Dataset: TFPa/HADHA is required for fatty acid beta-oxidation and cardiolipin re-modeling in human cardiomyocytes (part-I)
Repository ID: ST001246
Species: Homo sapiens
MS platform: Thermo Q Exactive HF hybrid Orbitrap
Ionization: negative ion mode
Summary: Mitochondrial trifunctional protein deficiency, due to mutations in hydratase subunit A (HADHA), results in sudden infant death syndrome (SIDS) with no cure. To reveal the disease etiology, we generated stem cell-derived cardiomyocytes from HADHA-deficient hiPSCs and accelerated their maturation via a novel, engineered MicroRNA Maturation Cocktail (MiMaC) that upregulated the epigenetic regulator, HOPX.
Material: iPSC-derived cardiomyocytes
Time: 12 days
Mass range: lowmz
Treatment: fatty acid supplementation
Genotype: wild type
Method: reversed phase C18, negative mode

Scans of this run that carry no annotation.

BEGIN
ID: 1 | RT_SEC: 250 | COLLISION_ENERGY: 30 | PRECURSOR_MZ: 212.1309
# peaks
148.1122 -> 100
146.0965 -> 51
92.0493 -> 34
141.0005 -> 32
156.0115 -> 25
136.0426 -> 21
212.1349 -> 8
END

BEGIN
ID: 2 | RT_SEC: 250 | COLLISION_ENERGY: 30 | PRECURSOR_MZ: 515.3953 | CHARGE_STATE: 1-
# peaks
212.8189 -> 100
392.9123 -> 11
75.2998 -> 11
238.8414 -> 11
87.2274 -> 9
END

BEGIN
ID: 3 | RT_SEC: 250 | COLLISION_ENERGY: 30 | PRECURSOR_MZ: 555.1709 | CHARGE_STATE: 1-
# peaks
555.1711 -> 100
78.9577 -> 20
163.0157 -> 14
329.1909 -> 1
224.9722 -> 1
END

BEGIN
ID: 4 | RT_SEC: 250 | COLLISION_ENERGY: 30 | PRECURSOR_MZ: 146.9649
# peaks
128.0026 -> 100
130.6289 -> 87
END

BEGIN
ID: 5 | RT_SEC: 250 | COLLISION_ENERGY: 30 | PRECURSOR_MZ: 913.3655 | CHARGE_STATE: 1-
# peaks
555.1714 -> 100
329.1916 -> 40
78.9578 -> 13
163.0154 -> 11
END

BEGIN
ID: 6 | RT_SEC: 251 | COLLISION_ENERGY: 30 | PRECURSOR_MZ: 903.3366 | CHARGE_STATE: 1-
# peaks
329.1914 -> 100
903.3419 -> 4
304.2319 -> 4
517.5244 -> 4
END

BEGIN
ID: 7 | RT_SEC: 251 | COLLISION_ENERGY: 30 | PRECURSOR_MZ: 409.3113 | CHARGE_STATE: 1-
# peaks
409.3113 -> 100
102.3249 -> 1
391.2357 -> 1
END

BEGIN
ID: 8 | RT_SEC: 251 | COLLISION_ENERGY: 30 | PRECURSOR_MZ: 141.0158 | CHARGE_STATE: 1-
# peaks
141.0189 -> 100
92.0983 -> 52
111.0029 -> 49
75.0262 -> 41
END

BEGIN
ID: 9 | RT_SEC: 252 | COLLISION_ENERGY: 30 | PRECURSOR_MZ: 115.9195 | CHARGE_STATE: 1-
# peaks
115.9196 -> 100
89.0131 -> 28
99.9244 -> 12
84.9533 -> 7
END

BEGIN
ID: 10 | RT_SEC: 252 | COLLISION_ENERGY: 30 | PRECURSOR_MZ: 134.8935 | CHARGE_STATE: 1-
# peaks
134.8935 -> 100
99.9247 -> 3
83.9315 -> 1
END

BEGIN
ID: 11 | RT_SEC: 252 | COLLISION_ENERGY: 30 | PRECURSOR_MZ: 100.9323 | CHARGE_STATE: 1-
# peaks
100.9324 -> 100
99.9246 -> 69
100.9524 -> 1
END

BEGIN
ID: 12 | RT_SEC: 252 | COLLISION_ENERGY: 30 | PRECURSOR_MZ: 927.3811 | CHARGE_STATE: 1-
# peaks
329.1911 -> 100
555.1703 -> 4
314.1685 -> 4
END

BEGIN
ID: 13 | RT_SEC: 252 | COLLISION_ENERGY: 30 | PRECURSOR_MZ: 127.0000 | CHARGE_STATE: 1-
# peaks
110.0077 -> 100
80.6053 -> 88
97.4158 -> 83
END

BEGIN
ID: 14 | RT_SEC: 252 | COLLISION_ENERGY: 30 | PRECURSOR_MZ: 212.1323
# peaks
148.1121 -> 100
146.0964 -> 45
141.0006 -> 31
92.0492 -> 28
156.0113 -> 24
136.0426 -> 20
END

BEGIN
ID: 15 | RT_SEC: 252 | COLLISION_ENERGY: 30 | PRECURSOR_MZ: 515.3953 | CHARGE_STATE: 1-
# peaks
212.8357 -> 100
212.8096 -> 49
304.2377 -> 17
447.4245 -> 16
179.0438 -> 16
402.7051 -> 13
351.1550 -> 13
END

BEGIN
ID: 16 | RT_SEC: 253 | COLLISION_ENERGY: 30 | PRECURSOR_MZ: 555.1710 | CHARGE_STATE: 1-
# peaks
555.1711 -> 100
78.9577 -> 21
163.0158 -> 13
214.8197 -> 3
329.1906 -> 1
END

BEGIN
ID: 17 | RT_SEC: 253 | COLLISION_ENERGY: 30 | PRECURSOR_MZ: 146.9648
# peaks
107.7748 -> 100
130.2852 -> 96
70.9948 -> 89
123.5821 -> 87
102.8060 -> 84
107.4131 -> 79
END

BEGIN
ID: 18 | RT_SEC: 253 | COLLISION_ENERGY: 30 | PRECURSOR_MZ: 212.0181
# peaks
148.1121 -> 100
146.0965 -> 50
92.0493 -> 32
141.0004 -> 26
156.0115 -> 24
136.0426 -> 23
END

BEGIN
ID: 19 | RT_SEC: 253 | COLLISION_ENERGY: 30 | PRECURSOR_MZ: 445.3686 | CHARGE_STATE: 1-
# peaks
177.0913 -> 100
162.0677 -> 72
331.2674 -> 13
313.2561 -> 7
176.0832 -> 6
END

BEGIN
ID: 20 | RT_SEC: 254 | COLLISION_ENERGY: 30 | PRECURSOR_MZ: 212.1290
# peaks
148.1122 -> 100
146.0965 -> 48
141.0003 -> 29
92.0493 -> 29
136.0426 -> 21
156.0113 -> 19
END

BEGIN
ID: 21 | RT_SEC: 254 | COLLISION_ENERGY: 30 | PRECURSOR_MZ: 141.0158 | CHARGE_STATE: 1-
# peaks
141.0194 -> 100
86.0083 -> 64
92.2157 -> 57
111.2915 -> 55
END

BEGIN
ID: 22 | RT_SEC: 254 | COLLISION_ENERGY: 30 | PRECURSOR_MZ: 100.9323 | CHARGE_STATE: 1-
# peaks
100.9323 -> 100
98.0871 -> 1
END

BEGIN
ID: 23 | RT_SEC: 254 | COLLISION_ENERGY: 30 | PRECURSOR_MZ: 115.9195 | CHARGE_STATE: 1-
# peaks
115.9195 -> 100
89.0133 -> 48
99.9242 -> 17
109.1148 -> 7
END

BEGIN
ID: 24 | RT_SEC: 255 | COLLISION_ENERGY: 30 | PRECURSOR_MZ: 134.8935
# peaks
134.8935 -> 100
99.9245 -> 2
90.1066 -> 1
END

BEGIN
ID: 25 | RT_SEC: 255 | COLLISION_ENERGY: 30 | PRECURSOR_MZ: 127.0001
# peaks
117.4005 -> 100
END

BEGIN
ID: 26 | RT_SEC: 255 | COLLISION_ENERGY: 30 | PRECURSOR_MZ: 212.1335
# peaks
148.1122 -> 100
146.0964 -> 44
92.0493 -> 30
141.0004 -> 30
136.0426 -> 21
156.0115 -> 20
END

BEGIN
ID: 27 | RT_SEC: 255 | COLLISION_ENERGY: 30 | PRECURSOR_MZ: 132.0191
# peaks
77.0133 -> 100
91.0289 -> 93
END

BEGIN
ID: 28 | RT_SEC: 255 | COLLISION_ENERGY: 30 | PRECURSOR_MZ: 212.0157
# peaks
148.1121 -> 100
146.0964 -> 43
141.0004 -> 32
92.0493 -> 30
136.0428 -> 24
156.0114 -> 21
134.0267 -> 5
END

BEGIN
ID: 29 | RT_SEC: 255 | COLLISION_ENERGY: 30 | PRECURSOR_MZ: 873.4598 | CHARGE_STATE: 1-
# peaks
873.4570 -> 100
501.1724 -> 35
196.8942 -> 34
152.9949 -> 33
78.9577 -> 27
236.9256 -> 13
281.2492 -> 12
179.8913 -> 12
180.8996 -> 11
235.9177 -> 9
END

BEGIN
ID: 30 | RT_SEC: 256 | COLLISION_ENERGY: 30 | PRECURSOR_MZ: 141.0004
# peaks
98.1144 -> 100
129.0768 -> 99
138.8846 -> 90
END

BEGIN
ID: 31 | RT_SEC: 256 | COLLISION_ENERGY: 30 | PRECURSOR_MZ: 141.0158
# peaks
141.0197 -> 100
129.8269 -> 25
118.9267 -> 23
END

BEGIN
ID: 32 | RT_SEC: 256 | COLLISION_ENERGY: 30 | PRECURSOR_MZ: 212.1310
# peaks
148.1121 -> 100
146.0964 -> 44
92.0493 -> 31
141.0004 -> 31
136.0428 -> 22
156.0115 -> 18
END

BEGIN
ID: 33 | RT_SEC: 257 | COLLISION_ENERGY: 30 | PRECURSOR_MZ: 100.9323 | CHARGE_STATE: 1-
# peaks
100.9323 -> 100
99.9246 -> 74
END

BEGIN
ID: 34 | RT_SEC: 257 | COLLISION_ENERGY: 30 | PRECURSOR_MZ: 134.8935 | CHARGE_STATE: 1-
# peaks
134.8935 -> 100
99.9247 -> 1
END

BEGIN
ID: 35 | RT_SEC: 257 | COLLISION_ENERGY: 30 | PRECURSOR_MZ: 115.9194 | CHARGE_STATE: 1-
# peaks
115.9195 -> 100
89.0133 -> 35
99.9248 -> 29
77.9929 -> 7
END

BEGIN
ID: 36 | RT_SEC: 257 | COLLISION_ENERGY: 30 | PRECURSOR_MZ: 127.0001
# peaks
117.9104 -> 100
124.1587 -> 86
78.8086 -> 85
80.6017 -> 76
96.1995 -> 75
125.3806 -> 72
76.1402 -> 72
END

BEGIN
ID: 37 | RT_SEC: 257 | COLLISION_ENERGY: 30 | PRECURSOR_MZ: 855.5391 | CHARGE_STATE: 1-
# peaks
281.2487 -> 100
773.5354 -> 28
END

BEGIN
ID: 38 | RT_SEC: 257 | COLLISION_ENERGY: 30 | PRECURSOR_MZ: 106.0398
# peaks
106.0400 -> 100
90.0087 -> 5
87.2625 -> 3
END

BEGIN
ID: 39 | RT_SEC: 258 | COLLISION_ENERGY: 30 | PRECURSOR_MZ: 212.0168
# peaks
148.1122 -> 100
146.0964 -> 42
141.0004 -> 30
92.0493 -> 29
136.0427 -> 21
156.0116 -> 18
END

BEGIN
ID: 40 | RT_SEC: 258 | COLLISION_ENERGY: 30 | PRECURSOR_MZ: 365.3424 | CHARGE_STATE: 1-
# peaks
365.3426 -> 100
91.3332 -> 1
END

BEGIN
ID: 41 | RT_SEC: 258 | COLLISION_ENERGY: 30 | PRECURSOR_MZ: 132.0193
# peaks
77.0134 -> 100
91.0290 -> 49
100.4758 -> 23
99.5809 -> 22
END

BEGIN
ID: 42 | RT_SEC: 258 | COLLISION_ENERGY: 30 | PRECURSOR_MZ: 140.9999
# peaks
110.0342 -> 100
86.7487 -> 98
118.4805 -> 96
116.7875 -> 91
END

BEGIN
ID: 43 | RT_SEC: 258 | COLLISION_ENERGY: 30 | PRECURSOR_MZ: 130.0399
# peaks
130.0401 -> 100
89.0130 -> 23
75.2207 -> 12
70.7623 -> 12
77.8974 -> 12
89.1571 -> 11
END

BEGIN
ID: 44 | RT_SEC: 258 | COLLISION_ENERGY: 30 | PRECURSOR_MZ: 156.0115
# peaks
156.0116 -> 100
92.0493 -> 41
129.0437 -> 2
78.9720 -> 1
END

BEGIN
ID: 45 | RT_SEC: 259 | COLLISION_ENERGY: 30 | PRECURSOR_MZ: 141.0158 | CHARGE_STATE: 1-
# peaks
141.0189 -> 100
102.9021 -> 66
114.0089 -> 57
106.0529 -> 47
70.9204 -> 47
END

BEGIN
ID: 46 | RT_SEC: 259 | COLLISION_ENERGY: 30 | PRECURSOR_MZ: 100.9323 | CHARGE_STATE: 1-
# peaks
100.9323 -> 100
99.9246 -> 61
END

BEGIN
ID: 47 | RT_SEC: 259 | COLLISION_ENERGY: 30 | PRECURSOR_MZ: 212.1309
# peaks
148.1121 -> 100
146.0964 -> 42
141.0005 -> 28
92.0493 -> 23
136.0427 -> 20
156.0113 -> 19
END

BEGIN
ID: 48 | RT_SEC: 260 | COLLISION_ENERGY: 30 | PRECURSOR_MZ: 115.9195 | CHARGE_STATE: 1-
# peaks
115.9197 -> 100
89.0135 -> 33
99.9247 -> 15
103.9516 -> 6
END

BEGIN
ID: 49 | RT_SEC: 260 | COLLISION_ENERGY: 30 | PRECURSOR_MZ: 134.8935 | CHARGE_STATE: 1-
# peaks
134.8936 -> 100
99.9246 -> 2
END

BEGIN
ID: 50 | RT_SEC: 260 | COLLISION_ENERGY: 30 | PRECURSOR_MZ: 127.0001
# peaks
121.4119 -> 100
72.5687 -> 86
END

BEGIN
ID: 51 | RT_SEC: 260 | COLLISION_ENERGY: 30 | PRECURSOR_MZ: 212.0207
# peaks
148.1121 -> 100
146.0966 -> 40
141.0005 -> 28
92.0493 -> 28
136.0427 -> 20
156.0116 -> 19
END

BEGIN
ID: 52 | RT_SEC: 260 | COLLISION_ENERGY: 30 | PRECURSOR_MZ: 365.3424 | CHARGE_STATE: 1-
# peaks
365.3427 -> 100
217.9627 -> 2
283.2651 -> 1
287.6922 -> 1
242.7795 -> 1
218.0571 -> 1
155.1606 -> 1
END

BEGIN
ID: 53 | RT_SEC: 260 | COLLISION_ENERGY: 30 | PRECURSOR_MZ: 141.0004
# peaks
95.4019 -> 100
110.9521 -> 91
111.6032 -> 84
END

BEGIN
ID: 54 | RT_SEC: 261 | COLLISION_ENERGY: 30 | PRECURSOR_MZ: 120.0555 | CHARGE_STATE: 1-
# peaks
120.0554 -> 100
120.0188 -> 13
119.4886 -> 7
END

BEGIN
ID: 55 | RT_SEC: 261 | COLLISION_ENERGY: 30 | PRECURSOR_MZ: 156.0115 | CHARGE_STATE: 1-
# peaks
156.0115 -> 100
92.0492 -> 43
129.0448 -> 2
78.9718 -> 2
79.9798 -> 2
END

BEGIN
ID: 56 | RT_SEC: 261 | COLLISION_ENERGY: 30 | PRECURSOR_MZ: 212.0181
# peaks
148.1121 -> 100
146.0964 -> 45
92.0493 -> 32
141.0005 -> 31
136.0425 -> 22
156.0115 -> 21
134.0268 -> 5
END

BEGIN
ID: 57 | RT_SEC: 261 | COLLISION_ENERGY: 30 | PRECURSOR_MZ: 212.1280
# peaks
148.1122 -> 100
146.0966 -> 44
141.0005 -> 33
92.0493 -> 28
156.0113 -> 23
136.0427 -> 21
212.1241 -> 8
END

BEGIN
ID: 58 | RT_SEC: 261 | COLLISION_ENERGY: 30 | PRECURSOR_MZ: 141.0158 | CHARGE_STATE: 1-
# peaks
141.0193 -> 100
98.4622 -> 49
75.4515 -> 37
END

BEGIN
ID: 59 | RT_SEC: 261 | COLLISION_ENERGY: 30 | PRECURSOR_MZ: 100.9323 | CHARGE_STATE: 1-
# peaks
100.9324 -> 100
99.9246 -> 70
END

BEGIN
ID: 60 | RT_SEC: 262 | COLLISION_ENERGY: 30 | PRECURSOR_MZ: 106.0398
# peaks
106.0399 -> 100
104.4382 -> 3
70.4764 -> 3
81.0992 -> 3
70.0797 -> 3
END

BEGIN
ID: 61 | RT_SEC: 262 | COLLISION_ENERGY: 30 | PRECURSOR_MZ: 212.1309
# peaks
148.1121 -> 100
146.0965 -> 51
92.0493 -> 32
141.0003 -> 29
156.0112 -> 23
136.0427 -> 22
134.0267 -> 6
END

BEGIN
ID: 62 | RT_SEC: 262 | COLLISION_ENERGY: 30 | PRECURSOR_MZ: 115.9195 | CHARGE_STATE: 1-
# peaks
115.9196 -> 100
89.0134 -> 47
99.9245 -> 13
END

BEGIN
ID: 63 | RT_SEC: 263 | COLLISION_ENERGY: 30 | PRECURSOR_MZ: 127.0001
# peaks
100.0973 -> 100
81.1141 -> 98
121.0474 -> 95
END

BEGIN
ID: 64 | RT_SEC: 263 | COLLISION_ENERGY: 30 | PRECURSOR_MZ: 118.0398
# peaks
118.0398 -> 100
91.0289 -> 50
END

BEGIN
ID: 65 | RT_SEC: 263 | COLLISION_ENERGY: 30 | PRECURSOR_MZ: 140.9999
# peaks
114.0084 -> 100
76.5105 -> 95
END

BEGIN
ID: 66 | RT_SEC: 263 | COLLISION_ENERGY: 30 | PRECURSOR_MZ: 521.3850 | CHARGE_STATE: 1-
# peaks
499.6767 -> 100
124.9424 -> 91
434.1654 -> 89
262.8027 -> 86
398.0253 -> 81
76.9549 -> 79
142.1357 -> 78
149.8723 -> 78
END

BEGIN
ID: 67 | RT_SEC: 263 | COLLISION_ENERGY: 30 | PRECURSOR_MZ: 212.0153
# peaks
148.1122 -> 100
146.0966 -> 46
141.0004 -> 32
92.0493 -> 30
156.0116 -> 23
136.0427 -> 22
134.0268 -> 7
END

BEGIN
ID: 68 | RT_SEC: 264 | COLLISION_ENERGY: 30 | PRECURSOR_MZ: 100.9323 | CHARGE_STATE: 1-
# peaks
100.9323 -> 100
99.9246 -> 71
END

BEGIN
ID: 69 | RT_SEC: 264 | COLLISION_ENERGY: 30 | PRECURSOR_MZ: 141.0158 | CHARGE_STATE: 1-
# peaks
141.0197 -> 100
104.1215 -> 53
END

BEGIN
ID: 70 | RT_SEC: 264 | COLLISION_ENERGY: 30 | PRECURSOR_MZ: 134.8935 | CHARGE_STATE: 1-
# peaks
134.8936 -> 100
99.9246 -> 1
END

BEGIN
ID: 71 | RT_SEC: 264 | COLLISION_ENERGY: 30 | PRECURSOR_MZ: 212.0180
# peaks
148.1121 -> 100
146.0964 -> 51
92.0493 -> 30
141.0006 -> 30
136.0428 -> 20
156.0111 -> 20
END

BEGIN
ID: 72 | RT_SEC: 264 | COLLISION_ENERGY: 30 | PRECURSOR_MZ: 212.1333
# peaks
148.1122 -> 100
146.0965 -> 50
141.0005 -> 30
92.0493 -> 29
156.0115 -> 21
136.0427 -> 20
212.1348 -> 7
134.0269 -> 5
END

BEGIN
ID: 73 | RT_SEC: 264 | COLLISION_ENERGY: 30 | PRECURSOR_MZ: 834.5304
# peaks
283.2646 -> 100
152.9948 -> 46
747.4974 -> 32
419.2570 -> 31
78.9577 -> 27
437.2676 -> 12
327.2324 -> 8
834.5312 -> 7
463.2256 -> 5
96.9685 -> 3
END

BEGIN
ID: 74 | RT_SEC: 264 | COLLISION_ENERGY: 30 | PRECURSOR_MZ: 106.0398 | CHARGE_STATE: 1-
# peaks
106.0399 -> 100
91.7857 -> 3
100.2034 -> 3
85.7029 -> 3
END

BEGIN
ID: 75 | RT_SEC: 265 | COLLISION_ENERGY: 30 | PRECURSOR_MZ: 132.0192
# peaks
91.0289 -> 100
77.0132 -> 83
END

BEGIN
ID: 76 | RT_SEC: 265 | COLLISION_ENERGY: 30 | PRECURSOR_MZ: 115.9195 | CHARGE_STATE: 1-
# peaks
115.9195 -> 100
89.0130 -> 45
99.9249 -> 14
78.9810 -> 6
END

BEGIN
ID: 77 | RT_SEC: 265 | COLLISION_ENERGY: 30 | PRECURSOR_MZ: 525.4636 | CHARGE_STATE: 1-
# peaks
479.4573 -> 100
249.8485 -> 69
83.0848 -> 64
128.0934 -> 60
END

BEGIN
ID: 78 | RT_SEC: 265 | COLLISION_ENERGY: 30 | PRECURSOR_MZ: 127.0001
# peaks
83.7379 -> 100
100.5504 -> 93
END

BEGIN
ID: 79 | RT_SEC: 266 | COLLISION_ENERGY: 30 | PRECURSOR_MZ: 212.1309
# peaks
148.1122 -> 100
146.0965 -> 45
141.0004 -> 30
92.0493 -> 29
156.0113 -> 21
136.0427 -> 21
END

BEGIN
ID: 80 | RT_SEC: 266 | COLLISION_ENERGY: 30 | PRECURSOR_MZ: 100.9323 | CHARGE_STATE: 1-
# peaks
100.9323 -> 100
99.9246 -> 78
END

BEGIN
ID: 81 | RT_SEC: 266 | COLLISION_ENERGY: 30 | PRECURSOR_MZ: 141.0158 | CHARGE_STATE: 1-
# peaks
141.0194 -> 100
114.0089 -> 42
END

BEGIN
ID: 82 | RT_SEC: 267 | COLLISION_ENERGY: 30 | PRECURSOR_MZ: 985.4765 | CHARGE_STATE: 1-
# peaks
985.4769 -> 100
967.4668 -> 35
78.9578 -> 29
179.8911 -> 27
180.8992 -> 23
116.9274 -> 22
196.8943 -> 21
283.2646 -> 18
949.4555 -> 15
806.4229 -> 14
END

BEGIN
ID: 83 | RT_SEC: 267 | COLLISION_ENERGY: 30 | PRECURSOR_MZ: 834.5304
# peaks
283.2647 -> 100
152.9947 -> 43
747.4972 -> 36
419.2577 -> 35
78.9578 -> 24
834.5248 -> 11
437.2690 -> 9
327.2336 -> 7
463.2269 -> 3
END

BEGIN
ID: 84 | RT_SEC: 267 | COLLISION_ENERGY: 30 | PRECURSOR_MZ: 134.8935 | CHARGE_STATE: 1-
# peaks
134.8936 -> 100
122.3725 -> 3
99.9243 -> 3
END

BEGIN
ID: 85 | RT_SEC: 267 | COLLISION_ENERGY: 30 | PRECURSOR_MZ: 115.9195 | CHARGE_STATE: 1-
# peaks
115.9195 -> 100
89.0134 -> 26
99.9245 -> 14
END

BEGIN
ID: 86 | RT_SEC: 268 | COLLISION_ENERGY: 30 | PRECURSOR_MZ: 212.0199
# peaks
148.1122 -> 100
146.0964 -> 44
92.0494 -> 29
141.0005 -> 29
156.0116 -> 19
136.0425 -> 16
134.0269 -> 7
END

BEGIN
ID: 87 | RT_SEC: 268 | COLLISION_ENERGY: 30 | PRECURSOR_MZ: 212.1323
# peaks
148.1122 -> 100
146.0965 -> 44
141.0005 -> 28
92.0494 -> 27
136.0426 -> 20
156.0116 -> 18
212.1347 -> 6
134.0268 -> 6
END

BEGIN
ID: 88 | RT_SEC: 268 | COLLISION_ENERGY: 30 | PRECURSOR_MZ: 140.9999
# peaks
85.8646 -> 100
73.8887 -> 86
END

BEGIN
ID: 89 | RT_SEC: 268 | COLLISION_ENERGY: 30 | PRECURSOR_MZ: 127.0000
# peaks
75.2837 -> 100
END

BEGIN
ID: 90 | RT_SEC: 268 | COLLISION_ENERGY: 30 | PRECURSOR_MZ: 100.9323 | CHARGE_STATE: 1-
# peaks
100.9324 -> 100
99.9246 -> 75
END

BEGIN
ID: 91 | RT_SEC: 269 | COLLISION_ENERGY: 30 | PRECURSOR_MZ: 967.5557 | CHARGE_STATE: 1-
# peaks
885.5505 -> 100
283.2644 -> 43
303.2337 -> 34
241.0112 -> 27
152.9949 -> 13
581.3102 -> 10
419.2564 -> 10
78.9578 -> 9
END

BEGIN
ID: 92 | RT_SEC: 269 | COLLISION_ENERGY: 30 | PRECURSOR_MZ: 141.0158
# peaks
141.0193 -> 100
129.0756 -> 59
126.1191 -> 55
END

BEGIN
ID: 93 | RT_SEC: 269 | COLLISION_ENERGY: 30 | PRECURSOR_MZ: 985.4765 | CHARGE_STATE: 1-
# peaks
985.4772 -> 100
967.4681 -> 35
179.8914 -> 23
78.9577 -> 23
196.8944 -> 20
116.9273 -> 20
180.8988 -> 18
283.2639 -> 15
949.4541 -> 14
806.4193 -> 14
END

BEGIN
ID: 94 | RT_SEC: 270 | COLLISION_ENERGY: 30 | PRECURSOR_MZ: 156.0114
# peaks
156.0116 -> 100
92.0493 -> 36
79.9799 -> 2
78.9722 -> 2
129.0444 -> 1
END

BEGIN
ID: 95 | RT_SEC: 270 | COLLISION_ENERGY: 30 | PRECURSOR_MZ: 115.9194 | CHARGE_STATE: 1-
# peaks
115.9197 -> 100
89.0133 -> 61
99.9250 -> 14
102.0516 -> 11
END

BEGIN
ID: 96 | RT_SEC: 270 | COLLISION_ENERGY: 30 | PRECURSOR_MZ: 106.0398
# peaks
106.0399 -> 100
90.0089 -> 4
END

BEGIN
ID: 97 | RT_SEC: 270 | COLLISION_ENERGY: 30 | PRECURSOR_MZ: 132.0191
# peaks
91.0290 -> 100
77.0135 -> 89
END

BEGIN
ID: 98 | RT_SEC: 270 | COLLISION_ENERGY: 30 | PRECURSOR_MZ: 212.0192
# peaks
148.1121 -> 100
146.0964 -> 49
141.0004 -> 33
92.0493 -> 28
136.0426 -> 24
156.0116 -> 21
134.0267 -> 6
END

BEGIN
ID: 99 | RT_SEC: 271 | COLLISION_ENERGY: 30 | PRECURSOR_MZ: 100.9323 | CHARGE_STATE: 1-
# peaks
100.9324 -> 100
99.9246 -> 78
100.9108 -> 1
END

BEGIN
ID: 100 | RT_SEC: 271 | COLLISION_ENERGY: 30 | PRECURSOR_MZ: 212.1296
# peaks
148.1122 -> 100
146.0965 -> 49
141.0005 -> 33
92.0493 -> 30
156.0114 -> 22
136.0427 -> 21
END
